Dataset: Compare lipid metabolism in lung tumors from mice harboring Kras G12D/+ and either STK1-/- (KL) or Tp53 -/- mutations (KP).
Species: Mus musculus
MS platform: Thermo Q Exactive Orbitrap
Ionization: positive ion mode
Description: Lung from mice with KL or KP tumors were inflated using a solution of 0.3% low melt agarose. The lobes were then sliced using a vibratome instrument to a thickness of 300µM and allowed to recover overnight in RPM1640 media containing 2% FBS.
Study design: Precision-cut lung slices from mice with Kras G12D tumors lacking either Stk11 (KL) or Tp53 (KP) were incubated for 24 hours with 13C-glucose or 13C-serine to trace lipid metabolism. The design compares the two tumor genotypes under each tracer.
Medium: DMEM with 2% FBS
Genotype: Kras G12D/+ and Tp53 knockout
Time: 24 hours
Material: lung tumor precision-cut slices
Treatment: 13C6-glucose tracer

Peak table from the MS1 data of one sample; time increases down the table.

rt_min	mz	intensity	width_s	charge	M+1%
15.62	1443.007	4.6e6	12	1	80
15.62	955.852	3.9e6	32	-	-
15.62	946.725	2.2e6	35	1	66
15.62	573.488	2.1e6	9	1	45
15.62	979.851	1.7e6	34	-	-
15.63	1004.864	1.7e6	39	-	-
15.63	830.750	1.1e6	12	1	38
15.64	748.696	1.1e6	23	1	54
15.66	857.747	3.7e6	9	1	63
15.66	626.608	3.6e6	7	1	36
15.66	978.848	2.8e6	30	-	-
15.66	591.571	2.8e6	7	1	36
15.66	609.581	2.6e6	7	1	48
15.66	914.797	2.5e6	27	-	-
15.66	700.657	9.5e5	6	-	-
15.66	576.507	1.0e6	9	-	-
15.66	682.689	8.6e5	6	1	47
15.67	1005.867	1.4e6	29	-	-
15.68	682.598	1.8e6	6	1	50
15.68	859.757	1.3e6	17	-	-
15.68	954.821	1.1e6	15	-	-
15.68	697.589	8.6e5	14	-	-
15.68	957.769	8.3e5	6	-	-
15.69	913.796	4.0e6	20	-	-
15.69	666.667	3.9e6	7	1	23
15.69	1059.293	1.4e6	7	1	47
15.70	693.637	5.2e6	17	1	26
15.70	686.642	1.3e6	7	1	41
15.70	1517.022	1.1e6	10	1	85
15.71	742.649	3.8e6	19	-	-
15.72	910.786	3.9e6	27	-	-
15.72	953.816	3.4e6	23	-	-
15.72	1499.994	1.0e6	7	1	70
15.73	926.740	2.3e6	9	-	-
15.74	980.767	1.0e6	17	-	-
15.74	977.757	7.7e5	16	-	-
15.75	922.727	4.7e6	12	1	61
15.75	743.653	2.4e6	17	-	-
15.75	911.789	2.3e6	24	-	-
15.75	906.795	1.3e6	13	-	-
15.75	602.512	1.2e6	15	-	-
15.76	927.741	8.5e6	25	-	-
15.76	896.709	5.4e6	20	-	-
15.76	925.737	3.5e6	9	-	-
15.76	929.748	3.3e6	15	-	-
15.76	943.714	1.9e6	28	1	64
15.76	953.756	1.3e6	21	-	-
15.76	918.806	1.1e6	20	1	64
15.76	915.798	1.0e6	25	1	54
15.76	956.767	1.0e6	15	-	-
15.77	972.801	8.7e6	39	1	75
15.77	931.753	5.0e6	26	1	40
15.77	934.824	1.6e6	40	-	-
15.78	1736.476	1.0e6	15	-	-
15.79	879.731	3.5e6	24	-	-
15.79	905.791	2.2e6	11	-	-
15.80	928.744	6.8e6	21	-	-
15.80	897.712	3.0e6	21	-	-
15.80	690.675	2.2e6	7	1	57
15.80	929.809	1.2e6	19	-	-
15.80	744.656	8.3e5	18	-	-
15.80	957.850	7.7e5	9	-	-
15.80	672.665	1.6e6	7	1	58
15.80	900.864	7.8e5	15	-	-
15.81	930.750	7.4e6	29	-	-
15.81	893.840	1.8e6	18	-	-
15.81	1737.478	9.9e5	4	1	81
15.82	882.742	3.3e6	23	-	-
15.82	898.856	1.1e6	14	-	-
15.82	623.503	9.4e5	8	-	-
15.83	878.728	8.9e6	24	-	-
15.83	904.774	1.7e6	19	-	-
15.83	905.749	1.6e6	9	-	-
15.83	900.733	1.3e6	9	-	-
15.83	965.806	9.7e5	9	1	77
15.83	1733.526	8.4e5	10	1	80
15.84	917.803	1.9e6	17	-	-
15.84	938.838	1.0e6	24	-	-
15.85	889.826	4.0e6	17	-	-
15.85	1493.022	1.2e6	9	1	99
15.85	899.860	1.2e6	16	-	-
15.85	883.745	9.7e5	20	-	-
15.86	999.811	5.0e6	15	1	68
15.86	904.746	1.8e6	14	-	-
15.86	899.730	1.7e6	14	-	-
15.86	933.822	1.7e6	20	-	-
15.86	902.780	1.3e6	16	-	-
15.86	1731.520	1.2e6	12	1	70
15.87	880.795	8.0e6	17	-	-
15.87	881.799	7.6e6	17	-	-
15.87	879.792	7.2e6	18	-	-
15.87	893.699	3.7e6	26	-	-
15.87	998.809	3.2e6	17	-	-
15.87	815.674	2.5e6	7	1	35
15.87	897.853	1.6e6	16	-	-
15.87	855.744	1.2e6	9	-	-
15.87	931.814	1.1e6	17	-	-
15.87	901.736	4.1e6	10	1	59
15.87	935.828	2.1e6	29	1	78
15.87	1735.474	1.1e6	13	-	-
15.87	939.842	8.4e5	19	-	-
15.88	890.830	2.4e6	14	-	-
15.88	896.850	1.5e6	15	-	-
15.88	1730.517	9.4e5	15	-	-
15.88	967.817	8.2e5	13	1	45
15.88	901.867	7.9e5	18	-	-
15.89	883.807	8.6e6	16	-	-
15.89	882.805	8.5e6	15	-	-
15.89	814.671	4.5e6	7	-	-
15.89	888.823	4.1e6	19	-	-
15.89	898.727	3.3e6	12	-	-
15.89	891.833	2.3e6	16	1	74
15.89	708.613	2.3e6	9	-	-
15.89	894.702	2.1e6	23	-	-
15.90	1473.977	4.7e6	12	1	89
15.91	895.847	2.1e6	14	-	-
15.91	894.843	1.4e6	19	-	-
15.91	964.809	8.8e5	14	-	-
15.91	885.752	7.7e5	8	1	75
15.92	895.706	1.2e6	20	-	-
15.92	709.617	1.2e6	10	1	34
15.92	932.819	9.1e5	12	-	-
15.93	937.836	1.6e6	28	-	-
15.93	1473.035	8.6e5	9	-	-
15.94	814.688	1.2e6	4	-	-
15.95	931.835	1.1e6	22	-	-
15.96	903.783	8.5e5	12	-	-
15.97	805.747	1.0e6	12	-	-
15.99	868.759	1.7e6	7	1	49
16.00	580.529	1.5e6	28	-	-
16.00	1712.476	1.0e6	12	1	62
16.01	824.655	1.2e6	8	1	61
16.01	892.776	9.4e5	28	-	-
16.02	952.834	1.0e6	13	-	-
16.02	889.763	9.1e5	28	-	-
16.02	744.650	8.2e5	7	1	51
16.05	1711.473	1.1e6	5	-	-
16.06	902.817	7.6e6	30	-	-
16.06	976.833	2.4e6	16	-	-
16.06	804.743	1.5e6	17	-	-
16.06	875.657	8.7e5	25	-	-
16.07	856.765	1.6e6	16	-	-
16.07	979.847	9.2e5	9	-	-
16.07	933.789	7.9e5	15	-	-
16.08	509.493	8.4e5	13	-	-
16.08	863.785	8.0e5	8	1	66
16.09	855.762	5.8e6	20	-	-
16.09	858.773	1.8e6	11	-	-
16.09	720.650	1.5e6	9	1	55
16.09	518.369	7.7e5	19	-	-
16.11	865.795	1.2e6	16	1	63
16.11	862.784	9.0e5	11	-	-
16.13	837.731	8.7e5	7	1	50
16.14	873.853	6.7e6	16	1	58
16.14	872.710	6.6e6	21	-	-
16.14	886.785	5.2e6	19	1	68
16.14	872.850	5.0e6	16	-	-
16.14	903.821	5.0e6	31	-	-
16.14	882.792	2.6e6	23	-	-
16.14	874.714	1.3e6	17	-	-
16.14	1481.020	8.2e5	6	-	-
16.14	857.769	2.9e6	15	-	-
16.14	865.766	1.2e6	12	-	-
16.15	889.796	4.0e6	23	1	70
16.15	859.713	1.1e6	14	-	-
16.15	867.800	1.1e6	10	1	48
16.17	666.675	4.6e6	7	1	61
16.17	1478.012	4.1e6	9	1	98
16.17	627.535	4.0e6	9	1	46
16.17	855.731	3.8e6	21	-	-
16.17	1688.477	3.3e6	15	1	58
16.17	1500.997	1.9e6	9	1	58
16.17	879.812	9.0e5	9	-	-
16.17	953.837	8.4e5	29	-	-
16.18	575.503	7.6e6	20	1	48
16.18	869.839	6.9e6	17	1	69
16.18	727.566	6.7e6	8	-	-
16.18	926.817	6.2e6	18	-	-
16.18	875.860	5.6e6	15	-	-
16.18	554.513	5.3e6	20	1	44
16.18	873.713	4.8e6	18	-	-
16.18	1495.038	4.7e6	9	1	96
16.18	869.699	4.6e6	20	1	66
16.18	879.874	1.9e6	17	-	-
16.18	1684.464	9.8e5	13	1	132
16.18	895.806	9.7e5	23	-	-
16.18	860.772	9.3e5	8	-	-
16.18	883.796	8.6e5	5	-	-
16.19	551.503	4.3e6	25	-	-
16.19	699.596	1.6e6	8	1	47
16.19	866.769	1.4e6	17	1	60
16.19	864.764	1.1e6	18	-	-
16.19	1699.514	8.8e5	9	1	82
16.19	749.547	7.9e5	8	1	53
16.20	1687.473	2.8e6	16	-	-
16.20	1480.018	2.3e6	8	-	-
16.20	1499.994	2.2e6	9	-	-
16.20	1691.487	2.2e6	16	1	62
16.20	1498.048	1.0e6	7	-	-
16.20	734.630	8.7e5	7	1	59
16.21	744.592	6.8e6	7	1	63
16.21	728.569	4.0e6	7	1	27
16.21	876.863	2.6e6	16	-	-
16.21	893.801	2.6e6	20	-	-
16.21	880.878	8.8e5	13	-	-
16.21	1682.517	4.5e6	14	1	117
16.21	877.866	3.3e6	16	-	-
16.21	552.507	1.7e6	18	1	30
16.22	867.833	8.7e6	18	1	60
16.22	1679.507	1.6e6	10	1	149
16.22	891.799	1.2e6	17	1	62
16.22	1694.558	8.3e5	5	1	76
16.24	1690.484	2.4e6	17	-	-
16.24	859.746	1.7e6	14	1	53
16.25	929.756	1.1e6	15	-	-
16.25	577.509	9.9e5	16	-	-
16.26	894.803	1.4e6	17	-	-
16.26	932.767	7.8e5	16	-	-
16.28	871.762	4.8e6	12	-	-
16.28	878.872	1.7e6	15	-	-
16.28	862.755	1.1e6	17	-	-
16.28	692.723	7.7e5	7	-	-
16.28	642.655	9.8e5	9	1	63
16.29	863.783	8.1e5	7	-	-
16.30	664.679	2.4e6	7	1	50
16.30	1534.405	2.0e6	6	1	81
16.30	666.686	1.6e6	7	-	-
16.30	1531.395	1.3e6	6	1	90
16.30	686.703	1.1e6	7	-	-
16.30	1512.424	1.0e6	5	1	110
16.30	1356.347	8.0e5	4	1	84
16.31	700.658	4.3e6	8	-	-
16.32	682.689	3.4e6	7	1	51
16.32	931.786	8.3e5	11	-	-
16.33	681.686	4.0e6	8	-	-
16.34	668.692	7.6e5	8	-	-
16.35	836.808	8.5e6	26	-	-
16.35	701.661	1.9e6	8	-	-
16.35	570.524	1.2e6	5	1	46
16.35	934.735	1.0e6	17	-	-
16.36	838.813	1.7e6	24	-	-
16.36	638.672	1.2e6	7	1	42
16.36	1450.982	1.0e6	9	-	-
16.37	958.823	1.9e6	20	1	83
16.37	640.679	8.0e5	7	1	40
16.38	933.732	1.2e6	14	-	-
16.38	982.872	1.2e6	21	1	38
16.39	704.691	3.2e6	8	1	57
16.39	636.665	3.1e6	8	1	53
16.39	563.540	2.9e6	27	-	-
16.40	686.681	2.2e6	8	1	61
16.40	819.779	1.1e6	18	-	-
16.41	1445.023	2.1e6	12	-	-
16.41	1447.029	1.0e6	13	-	-
16.42	980.864	3.5e6	85	-	-
16.43	837.811	5.0e6	24	-	-
16.43	913.795	2.9e6	17	1	45
16.43	1427.997	2.2e6	13	1	78
16.43	936.801	1.2e6	14	1	69
16.43	1449.978	1.2e6	11	-	-
16.44	1446.027	1.9e6	13	-	-
16.44	909.761	7.7e5	15	-	-
16.45	874.727	3.3e6	14	-	-
16.45	981.868	2.6e6	80	-	-
16.45	564.543	1.2e6	23	-	-
16.45	921.862	1.0e6	15	-	-
16.46	537.524	2.5e6	31	1	37
16.46	863.748	8.7e5	25	1	61
16.47	917.849	1.4e6	17	-	-
16.48	875.731	1.8e6	15	1	58
16.48	941.806	2.2e6	9	1	65
16.48	684.613	7.9e5	9	1	49
16.49	915.841	2.7e6	16	1	50
16.49	906.811	1.9e6	16	-	-
16.49	841.765	1.1e6	18	1	66
16.49	589.516	1.1e6	8	1	41
16.49	919.856	9.3e5	12	-	-
16.50	907.836	1.6e6	39	-	-
16.52	940.809	1.3e6	27	-	-
16.52	918.853	8.2e5	12	-	-
16.53	944.820	1.0e6	21	-	-
16.53	1000.825	8.3e5	17	-	-
16.54	907.815	3.0e6	17	-	-
16.54	939.811	1.1e6	26	-	-
16.54	921.719	1.0e6	21	-	-
16.54	924.732	9.3e5	20	-	-
16.54	923.869	9.3e5	13	-	-
16.54	884.771	8.7e5	13	-	-
16.55	858.790	7.9e6	19	-	-
16.55	915.776	1.9e6	27	-	-
16.55	891.778	9.4e5	47	-	-
16.55	914.762	9.3e5	23	-	-
16.56	932.809	1.4e6	21	-	-
16.57	913.762	1.5e6	20	-	-
16.57	625.519	7.8e5	19	1	43
16.58	907.753	7.7e6	23	-	-
16.58	1454.011	5.8e6	13	1	93
16.58	1472.041	5.7e6	12	1	51
16.58	859.792	4.2e6	19	-	-
16.58	922.725	4.1e6	21	1	57
16.58	602.522	3.5e6	12	1	15
16.58	1476.996	2.7e6	12	-	-
16.58	916.781	1.2e6	24	-	-
16.58	1457.021	9.5e5	10	1	42
16.59	943.816	1.6e6	20	-	-
16.59	565.555	1.2e6	24	-	-
16.60	931.806	1.8e6	18	-	-
16.61	601.519	7.8e6	11	-	-
16.62	1471.038	6.4e6	12	-	-
16.62	1475.993	2.7e6	13	-	-
16.62	1456.018	2.4e6	12	-	-
16.62	1478.000	1.6e6	9	-	-
16.62	905.748	2.8e6	25	-	-
16.62	1133.312	1.8e6	7	1	50
16.63	908.757	2.7e6	22	-	-
16.63	860.796	1.1e6	15	1	45
16.64	867.811	8.9e5	23	1	50
16.65	978.759	2.9e6	16	-	-
16.66	747.684	1.1e6	20	1	32
16.67	529.498	4.2e6	8	1	41
16.67	920.718	2.2e6	25	-	-
16.68	994.733	8.4e5	16	-	-
16.69	546.524	4.1e6	7	1	45
16.70	928.796	1.2e6	14	1	68
16.71	980.766	2.0e6	16	1	62
16.71	967.820	1.4e6	9	1	67
16.71	979.762	1.1e6	15	-	-
16.71	628.624	9.6e5	7	-	-
16.72	977.756	4.0e6	15	-	-
16.72	919.715	3.3e6	26	-	-
16.72	787.654	8.4e5	6	-	-
16.73	900.746	1.7e6	21	-	-
16.73	809.490	1.4e6	7	1	44
16.73	993.731	1.1e6	16	-	-
16.74	746.681	1.9e6	23	-	-
16.75	611.597	8.6e5	7	-	-
16.75	593.587	1.1e6	8	-	-
16.77	774.733	9.6e5	11	-	-
16.78	696.650	8.3e5	15	1	48
16.81	686.712	7.7e5	8	1	54
16.82	684.705	1.2e6	8	-	-
16.82	660.614	7.9e5	42	-	-
16.83	683.701	9.6e5	9	-	-
16.83	844.810	9.0e5	15	-	-
16.83	710.629	7.8e5	10	-	-
16.84	986.852	1.1e6	24	-	-
16.86	960.749	8.2e5	17	-	-
16.87	555.514	8.5e5	6	-	-
16.88	627.535	2.8e6	11	1	37
16.88	846.757	1.2e6	13	1	53
16.88	1504.016	9.7e5	11	-	-
16.89	1498.057	3.4e6	11	1	49
16.89	1480.027	3.2e6	12	-	-
16.89	1482.034	1.5e6	9	1	33
16.89	1002.828	9.5e5	18	-	-
16.89	661.614	7.6e5	19	-	-
16.89	572.540	9.9e5	9	1	41
16.90	959.745	1.2e6	16	-	-
16.92	1497.054	4.0e6	9	-	-
16.92	1481.031	2.5e6	12	-	-
16.92	1502.009	1.7e6	12	1	90
16.92	884.787	1.1e6	15	-	-
16.92	885.731	1.1e6	19	-	-
16.92	900.730	8.5e5	4	-	-
16.94	725.694	2.1e6	16	1	59
16.95	830.760	5.6e6	24	-	-
16.95	692.691	3.5e6	8	1	53
16.95	647.573	2.5e6	21	-	-
16.95	642.618	1.1e6	12	-	-
16.95	522.524	1.1e6	8	1	43
16.95	535.508	9.4e5	15	-	-
16.96	957.770	2.0e6	22	-	-
16.96	832.767	1.1e6	22	1	66
16.97	930.821	5.3e6	20	-	-
16.97	954.848	4.5e6	38	1	74
16.97	886.825	3.7e6	27	-	-
16.97	674.681	3.0e6	8	1	53
16.97	891.841	2.5e6	22	-	-
16.97	919.819	1.7e6	28	-	-
16.97	935.837	8.2e5	5	-	-
16.98	831.763	3.5e6	19	-	-
17.00	931.825	1.7e6	21	-	-
17.00	1738.500	8.0e5	14	-	-
17.01	884.757	3.6e6	24	-	-
17.01	834.791	3.5e6	26	-	-
17.01	888.831	3.5e6	22	-	-
17.01	892.847	1.4e6	21	1	76
17.01	897.721	1.1e6	23	-	-
17.02	648.577	1.3e6	19	-	-
17.03	578.513	1.7e6	21	-	-
17.03	891.807	9.4e5	18	-	-
17.04	895.715	4.9e6	25	-	-
17.04	881.747	4.9e6	22	-	-
17.04	889.835	4.4e6	23	-	-
17.04	883.814	3.7e6	24	1	82
17.04	954.821	3.4e6	23	-	-
17.04	575.503	3.3e6	17	-	-
17.04	1740.508	2.0e6	16	-	-
17.04	604.529	1.9e6	22	1	40
17.04	1743.517	1.2e6	14	-	-
